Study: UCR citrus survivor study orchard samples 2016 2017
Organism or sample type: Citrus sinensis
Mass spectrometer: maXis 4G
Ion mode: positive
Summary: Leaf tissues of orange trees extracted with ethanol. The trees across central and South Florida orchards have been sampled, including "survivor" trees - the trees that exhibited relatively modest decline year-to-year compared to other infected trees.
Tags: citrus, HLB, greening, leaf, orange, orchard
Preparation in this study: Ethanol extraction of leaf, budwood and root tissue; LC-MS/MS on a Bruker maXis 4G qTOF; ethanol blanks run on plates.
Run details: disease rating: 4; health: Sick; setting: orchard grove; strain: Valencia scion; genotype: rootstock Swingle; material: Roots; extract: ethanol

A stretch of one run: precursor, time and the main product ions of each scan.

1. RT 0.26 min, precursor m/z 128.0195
BEGIN PEAKS
82.0128  7%
83.0164  4%
86.9928  10%
87.9890  4%
100.0216  7%
103.9782  5%
105.0063  4%
110.0092  18%
110.9732  3%
111.0087  9%
120.0346  5%
128.0197  100%
END PEAKS

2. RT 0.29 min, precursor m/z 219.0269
BEGIN PEAKS
104.0544  7%
116.0779  9%
144.0952  9%
146.0638  4%
172.0280  4%
172.0763  7%
182.0704  6%
189.0064  7%
200.0475  6%
201.0385  3%
202.0584  6%
204.0575  3%
214.0433  5%
219.0259  100%
END PEAKS

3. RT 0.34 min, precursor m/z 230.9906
BEGIN PEAKS
116.0721  19%
127.0325  21%
128.0711  11%
132.0565  8%
143.0915  20%
154.9519  8%
155.0306  9%
176.0281  10%
186.1077  45%
189.0093  13%
213.0775  9%
229.0841  11%
229.1585  34%
230.9894  100%
END PEAKS

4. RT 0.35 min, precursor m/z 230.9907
BEGIN PEAKS
116.0711  21%
127.0301  26%
142.0820  7%
143.0897  19%
169.0663  8%
181.0059  8%
186.1035  26%
209.0476  10%
212.0041  11%
212.0615  7%
215.0594  10%
229.0844  7%
229.1522  23%
230.9907  100%
END PEAKS

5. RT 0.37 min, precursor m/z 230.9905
BEGIN PEAKS
116.0698  29%
127.0338  60%
131.9747  18%
140.0245  14%
144.0469  17%
175.0386  28%
176.0385  21%
186.0759  15%
206.9564  15%
212.0784  21%
215.0605  19%
229.0852  17%
229.1557  39%
230.9880  100%
END PEAKS

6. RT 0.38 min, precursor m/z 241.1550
BEGIN PEAKS
138.0668  5%
144.1014  4%
145.0278  5%
171.0400  4%
178.0096  5%
179.0409  5%
182.1133  5%
184.0573  5%
187.0628  5%
195.0720  3%
207.0883  4%
208.0225  6%
232.0181  6%
241.1548  100%
END PEAKS

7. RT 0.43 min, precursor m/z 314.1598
BEGIN PEAKS
105.0345  10%
121.0275  11%
121.0650  95%
122.0674  12%
127.0731  10%
132.1033  13%
133.0564  9%
149.0585  59%
150.0622  15%
162.9982  11%
190.2426  10%
290.0233  9%
312.1565  9%
314.1633  100%
END PEAKS

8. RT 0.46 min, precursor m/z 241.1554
BEGIN PEAKS
105.0336  2%
128.1152  3%
129.1068  2%
131.0414  2%
138.0524  2%
142.8181  2%
150.9615  2%
156.9688  2%
170.0416  2%
189.0519  2%
196.1068  3%
200.2244  2%
235.0109  3%
241.1550  100%
END PEAKS

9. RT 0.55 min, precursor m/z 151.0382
BEGIN PEAKS
106.0639  6%
107.0872  8%
110.0084  24%
110.0562  9%
121.0620  7%
122.0185  10%
123.0425  11%
128.0167  11%
132.1015  10%
132.9493  10%
135.0195  8%
136.9953  13%
151.0390  100%
END PEAKS

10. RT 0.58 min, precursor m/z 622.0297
BEGIN PEAKS
160.0758  3%
185.0460  3%
289.0894  10%
290.0947  4%
305.0638  3%
331.9544  6%
352.9514  5%
353.0934  8%
355.0842  5%
372.2775  3%
460.9886  3%
477.9882  3%
540.0012  5%
622.0283  100%
END PEAKS

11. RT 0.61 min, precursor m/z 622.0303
BEGIN PEAKS
122.0264  5%
148.0779  6%
225.0016  5%
284.1387  6%
289.0887  21%
291.0935  5%
353.0839  5%
353.1719  9%
455.9784  5%
477.9813  7%
484.2065  4%
540.0058  17%
558.0280  6%
622.0278  100%
END PEAKS

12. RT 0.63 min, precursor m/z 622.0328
BEGIN PEAKS
145.0504  4%
184.9766  4%
189.8877  6%
248.9159  5%
285.9521  4%
289.0817  11%
322.1173  7%
353.0786  7%
360.1293  4%
393.9702  4%
455.9817  7%
475.9924  4%
540.0079  9%
622.0268  100%
END PEAKS

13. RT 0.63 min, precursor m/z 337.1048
BEGIN PEAKS
122.0675  9%
145.0643  10%
147.0793  9%
151.0824  10%
160.0717  8%
163.1358  9%
203.0402  8%
214.0738  10%
223.0405  16%
233.1223  11%
289.0768  9%
291.0680  16%
335.1935  8%
337.1078  100%
END PEAKS

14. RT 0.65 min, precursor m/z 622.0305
BEGIN PEAKS
150.0659  3%
186.9621  3%
259.1013  4%
289.0893  14%
310.1230  3%
318.0273  4%
353.1603  3%
393.9724  7%
430.9660  3%
455.9863  3%
475.9989  5%
540.0087  4%
558.0277  3%
622.0275  100%
END PEAKS

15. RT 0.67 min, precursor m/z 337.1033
BEGIN PEAKS
85.0255  6%
110.0709  6%
116.0628  7%
121.1017  7%
130.0871  7%
160.0553  6%
163.1214  6%
169.1122  6%
209.9681  7%
233.0222  7%
247.0789  9%
276.0461  6%
334.9843  8%
337.1038  100%
END PEAKS

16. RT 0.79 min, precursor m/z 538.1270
BEGIN PEAKS
166.0829  10%
177.0315  11%
179.0502  8%
207.0652  8%
231.0450  20%
233.0602  17%
269.9334  8%
289.0220  9%
306.0294  8%
306.0634  17%
334.0539  18%
375.1107  8%
409.0838  14%
538.1260  100%
END PEAKS

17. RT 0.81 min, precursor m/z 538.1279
BEGIN PEAKS
166.0868  26%
176.0768  10%
184.0033  9%
231.0409  44%
263.0149  16%
289.0352  21%
306.0620  31%
308.0512  10%
317.0137  11%
334.0533  30%
395.7600  17%
409.0896  32%
510.2219  10%
538.1292  100%
END PEAKS

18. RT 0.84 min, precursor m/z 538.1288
BEGIN PEAKS
145.0504  14%
181.0612  21%
182.0677  12%
207.0710  20%
216.0323  18%
231.0499  65%
289.0293  18%
306.0609  42%
307.0651  13%
308.0615  14%
334.0487  56%
409.0863  56%
410.0739  13%
538.1291  100%
END PEAKS

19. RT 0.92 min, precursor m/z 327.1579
BEGIN PEAKS
85.0301  24%
101.0620  20%
127.0732  20%
145.0885  19%
163.0585  19%
163.1002  24%
187.0421  17%
243.1070  15%
254.0501  15%
271.0940  21%
282.8390  14%
285.1096  15%
325.0725  17%
327.1601  100%
END PEAKS

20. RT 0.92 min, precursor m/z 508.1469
BEGIN PEAKS
121.0646  10%
122.0263  29%
145.0259  16%
155.0681  17%
183.0644  17%
214.1237  11%
225.0755  100%
281.0751  11%
287.1280  8%
311.1772  9%
346.1042  11%
468.0295  12%
469.0723  9%
503.0318  10%
END PEAKS

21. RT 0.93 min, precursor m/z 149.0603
BEGIN PEAKS
93.0698  9%
109.9834  5%
120.9867  10%
128.0129  5%
130.0491  11%
130.9433  9%
130.9695  9%
132.0105  17%
149.0598  100%
END PEAKS

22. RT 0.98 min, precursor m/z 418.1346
BEGIN PEAKS
107.0353  9%
108.0786  15%
138.0895  7%
152.0719  29%
203.9816  8%
204.1038  9%
215.1616  9%
219.0856  8%
255.1270  9%
267.9801  9%
369.0475  9%
371.0091  21%
372.0069  8%
418.1295  100%
END PEAKS

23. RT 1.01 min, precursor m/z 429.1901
BEGIN PEAKS
105.1251  11%
121.0632  22%
130.0506  11%
138.0909  11%
192.0640  7%
248.9856  8%
250.1002  8%
253.0019  8%
267.1344  21%
269.8081  8%
365.9127  8%
412.1604  11%
427.0755  8%
429.1846  100%
END PEAKS

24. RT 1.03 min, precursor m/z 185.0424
BEGIN PEAKS
74.9446  6%
117.9614  5%
117.9739  5%
131.9737  4%
154.9878  7%
159.9711  10%
160.9712  22%
179.0023  6%
181.9509  7%
185.0397  100%
END PEAKS

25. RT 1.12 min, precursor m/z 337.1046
BEGIN PEAKS
85.0297  9%
87.0417  8%
121.0185  8%
125.0228  9%
147.0409  17%
178.0476  22%
196.0902  7%
198.9918  7%
205.0888  8%
292.0349  8%
319.0316  9%
329.0598  13%
335.1328  7%
337.1078  100%
END PEAKS

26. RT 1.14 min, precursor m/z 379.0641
BEGIN PEAKS
110.0725  5%
113.0336  5%
131.0496  5%
147.0441  21%
148.0418  5%
151.0400  6%
169.0212  7%
187.0512  8%
229.0848  6%
233.0280  19%
234.0273  6%
235.0375  5%
319.0013  9%
379.0662  100%
END PEAKS

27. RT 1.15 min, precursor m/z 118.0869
BEGIN PEAKS
96.9977  4%
118.0856  100%
END PEAKS

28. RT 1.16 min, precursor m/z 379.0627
BEGIN PEAKS
81.0351  5%
133.9455  4%
147.0433  25%
147.1151  5%
169.0293  14%
210.1064  5%
233.0267  28%
233.9779  5%
244.1004  4%
250.1262  5%
336.3396  6%
361.0622  5%
377.1618  6%
379.0605  100%
END PEAKS

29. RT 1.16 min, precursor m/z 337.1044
BEGIN PEAKS
84.0817  6%
105.0280  6%
127.0354  7%
147.0494  11%
185.0145  8%
216.0495  8%
218.9124  6%
232.9945  9%
274.0395  6%
283.1461  7%
325.0775  8%
335.1295  9%
335.1918  6%
337.1069  100%
END PEAKS

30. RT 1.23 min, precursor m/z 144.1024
BEGIN PEAKS
100.1149  5%
109.0638  4%
122.0212  6%
128.0554  4%
144.1015  100%
END PEAKS

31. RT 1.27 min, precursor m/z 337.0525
BEGIN PEAKS
129.1002  8%
137.0576  7%
148.0433  6%
160.0374  8%
178.0522  28%
180.0763  7%
184.0685  11%
190.0596  8%
202.9975  8%
208.9933  7%
300.1025  6%
316.0595  7%
317.1307  9%
337.0553  100%
END PEAKS

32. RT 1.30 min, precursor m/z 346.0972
BEGIN PEAKS
139.0403  16%
147.0460  37%
166.0526  18%
183.0620  42%
183.0925  18%
191.1064  14%
225.0790  100%
227.0796  16%
305.9898  15%
325.1010  16%
330.1266  15%
330.1555  18%
331.1060  20%
344.1964  15%
END PEAKS

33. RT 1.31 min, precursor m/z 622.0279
BEGIN PEAKS
147.0437  3%
209.0719  4%
219.0192  5%
287.9523  5%
290.9284  3%
311.9462  4%
343.0593  3%
347.9635  3%
351.9573  5%
393.9933  3%
415.9686  4%
477.9755  6%
540.0104  12%
622.0309  100%
END PEAKS

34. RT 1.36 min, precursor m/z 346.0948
BEGIN PEAKS
112.8523  5%
122.0291  5%
123.0439  6%
136.0799  5%
164.0782  7%
169.0440  6%
183.0633  21%
213.1587  7%
225.0753  100%
226.0803  9%
276.9842  5%
305.9827  10%
344.0779  8%
344.1724  5%
END PEAKS

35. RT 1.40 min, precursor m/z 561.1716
BEGIN PEAKS
144.0821  5%
146.0609  16%
159.0926  3%
170.0590  3%
188.0708  99%
189.0739  11%
205.0974  100%
206.0986  9%
END PEAKS

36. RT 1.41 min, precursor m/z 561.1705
BEGIN PEAKS
118.0647  5%
132.0820  2%
144.0815  5%
146.0599  17%
147.0626  3%
159.0941  3%
170.0587  2%
188.0708  100%
189.0745  9%
205.0970  95%
206.0988  11%
END PEAKS

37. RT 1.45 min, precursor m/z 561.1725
BEGIN PEAKS
119.0482  3%
120.0528  3%
132.0828  3%
144.0808  6%
146.0593  23%
147.0449  10%
148.0497  3%
159.0916  4%
170.0616  3%
188.0714  100%
189.0738  10%
205.0982  99%
206.1012  12%
337.0985  3%
END PEAKS

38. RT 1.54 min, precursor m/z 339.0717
BEGIN PEAKS
105.0329  2%
119.0478  10%
147.0436  100%
148.0486  8%
159.1109  3%
176.1287  3%
218.0898  2%
254.9993  2%
321.0616  2%
328.1644  3%
337.0542  38%
337.1021  11%
END PEAKS

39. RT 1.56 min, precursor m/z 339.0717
BEGIN PEAKS
91.0576  5%
119.0488  15%
123.0823  8%
146.9194  5%
147.0443  100%
147.1138  5%
148.0489  12%
149.0621  5%
176.0807  6%
176.1327  5%
298.0852  5%
319.0280  7%
337.0512  80%
337.1043  26%
END PEAKS

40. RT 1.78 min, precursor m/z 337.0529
BEGIN PEAKS
144.9909  9%
147.0500  11%
147.0960  7%
153.0581  7%
180.0759  7%
189.0637  10%
191.1086  8%
195.0671  7%
217.1635  7%
233.0976  9%
274.1158  8%
278.0814  7%
325.0915  7%
337.0496  100%
END PEAKS

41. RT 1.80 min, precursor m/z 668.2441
BEGIN PEAKS
134.0551  13%
136.0739  11%
147.0436  20%
160.0753  13%
176.0708  10%
207.0638  13%
269.1321  25%
299.1160  13%
315.1314  63%
316.1351  12%
444.1607  11%
478.1933  14%
665.2182  15%
668.2396  100%
END PEAKS

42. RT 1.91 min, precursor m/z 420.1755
BEGIN PEAKS
121.0273  24%
121.0643  54%
145.0280  26%
145.0504  21%
147.0356  17%
176.0368  17%
177.0556  100%
189.0893  16%
207.0675  48%
208.0705  42%
247.0433  23%
265.0752  19%
266.0750  17%
383.1078  17%
END PEAKS

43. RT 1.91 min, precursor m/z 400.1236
BEGIN PEAKS
84.0523  16%
105.0319  29%
134.0613  19%
136.0375  25%
138.0551  15%
145.0278  27%
152.0721  13%
177.0543  100%
178.0560  43%
207.0632  13%
242.0677  15%
249.0475  16%
298.0848  14%
315.0726  15%
END PEAKS

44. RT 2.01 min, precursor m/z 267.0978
BEGIN PEAKS
109.0451  15%
117.9662  15%
134.0608  100%
138.9715  11%
146.0742  12%
167.0406  12%
175.1504  11%
182.9235  13%
193.0846  16%
229.0725  12%
245.0977  19%
258.0618  31%
261.1027  11%
265.1110  14%
END PEAKS

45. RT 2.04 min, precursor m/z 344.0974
BEGIN PEAKS
91.0559  2%
106.0613  2%
116.0520  7%
134.0608  100%
135.0613  3%
163.0676  3%
164.0782  6%
181.0799  3%
238.9840  3%
247.0946  2%
326.0821  3%
344.0930  23%
END PEAKS

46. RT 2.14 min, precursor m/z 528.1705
BEGIN PEAKS
207.0540  26%
222.0762  100%
223.0806  12%
281.2600  2%
525.1926  3%
528.1727  5%
END PEAKS

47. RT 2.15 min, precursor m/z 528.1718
BEGIN PEAKS
160.0950  3%
207.0536  24%
211.0728  2%
222.0770  100%
223.0809  11%
229.0847  2%
483.1756  2%
525.2003  2%
528.1699  7%
END PEAKS

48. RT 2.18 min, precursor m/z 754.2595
BEGIN PEAKS
139.0375  8%
207.0672  100%
208.0689  17%
215.0681  11%
226.9915  7%
279.0917  7%
307.0612  7%
312.0937  8%
413.1817  7%
427.1029  7%
429.1558  7%
436.2409  7%
439.2071  8%
754.2498  58%
END PEAKS

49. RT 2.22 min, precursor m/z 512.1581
BEGIN PEAKS
159.0428  2%
175.0394  13%
176.0448  2%
187.0379  7%
193.0471  3%
208.0602  4%
229.0863  100%
230.0894  10%
231.0944  2%
391.1429  15%
392.1429  3%
512.1594  4%
END PEAKS

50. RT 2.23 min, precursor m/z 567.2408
BEGIN PEAKS
133.0648  8%
177.0573  12%
259.1196  37%
265.0619  10%
277.1317  9%
302.1313  12%
337.1083  10%
439.1812  25%
463.1992  16%
481.2052  60%
482.1996  12%
483.2043  8%
564.2084  19%
567.2401  100%
END PEAKS

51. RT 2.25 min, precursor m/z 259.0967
BEGIN PEAKS
130.0647  9%
174.0570  9%
188.0714  48%
198.0581  5%
205.0525  7%
210.0967  21%
212.0705  7%
213.0520  5%
227.0747  6%
229.0521  9%
242.1186  97%
243.1184  8%
244.0740  7%
259.0946  100%
END PEAKS

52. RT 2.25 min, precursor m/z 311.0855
BEGIN PEAKS
151.0399  11%
178.0270  7%
189.0337  8%
192.0415  8%
193.0501  100%
194.0514  13%
203.0179  12%
228.0542  8%
237.0300  7%
270.0557  7%
273.0317  7%
279.0653  12%
288.0667  66%
291.0360  14%
END PEAKS

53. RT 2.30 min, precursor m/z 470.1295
BEGIN PEAKS
191.0825  4%
207.0541  11%
222.0755  100%
223.0799  12%
307.1301  5%
325.1370  3%
470.1282  10%
END PEAKS

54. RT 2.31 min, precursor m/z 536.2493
BEGIN PEAKS
121.0666  56%
138.0916  22%
173.0936  24%
175.0412  20%
177.0544  21%
191.1062  47%
207.0673  24%
217.1607  21%
250.1260  21%
283.0537  20%
287.0491  29%
377.1212  37%
516.1922  25%
536.2445  100%
END PEAKS

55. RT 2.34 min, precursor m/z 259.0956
BEGIN PEAKS
148.0378  4%
173.0611  4%
189.0561  19%
191.0520  3%
201.0516  6%
203.0405  5%
206.0513  4%
214.0878  4%
227.0663  4%
228.0671  4%
229.0479  14%
229.9958  4%
244.1048  7%
259.0973  100%
END PEAKS

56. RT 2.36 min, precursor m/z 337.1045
BEGIN PEAKS
91.0553  14%
122.0295  9%
159.0072  11%
161.1129  11%
234.9963  11%
235.0783  10%
247.0786  11%
249.0211  11%
249.1362  18%
293.0575  9%
301.0937  10%
309.1279  11%
335.1088  17%
337.1060  100%
END PEAKS

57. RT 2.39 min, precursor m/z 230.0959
BEGIN PEAKS
119.0498  6%
127.0343  47%
131.0500  7%
159.0419  16%
175.0380  33%
176.0431  8%
186.1043  39%
187.0401  13%
187.0792  7%
187.1086  7%
201.0539  7%
213.0551  13%
214.0601  11%
230.0932  100%
END PEAKS

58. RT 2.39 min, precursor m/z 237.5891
BEGIN PEAKS
127.0327  34%
129.0322  3%
143.0260  2%
147.0445  2%
175.0391  26%
186.1051  29%
187.0387  12%
187.1104  5%
203.0708  100%
204.0739  16%
212.0773  3%
230.0963  42%
231.0975  12%
232.0898  3%
END PEAKS

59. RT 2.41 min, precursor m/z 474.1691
BEGIN PEAKS
126.0249  13%
127.0319  51%
185.0979  83%
186.1046  27%
187.0940  10%
203.0727  17%
207.1383  13%
225.1461  24%
229.0851  7%
245.0821  9%
330.1146  15%
430.1782  100%
431.1827  17%
474.1674  61%
END PEAKS

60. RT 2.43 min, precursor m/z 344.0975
BEGIN PEAKS
105.0747  4%
134.0597  100%
135.0643  11%
139.0318  3%
147.0384  3%
173.1320  3%
181.0480  4%
206.0843  3%
273.0692  3%
300.6776  4%
325.1049  3%
331.0787  3%
336.1182  4%
344.0977  19%
END PEAKS
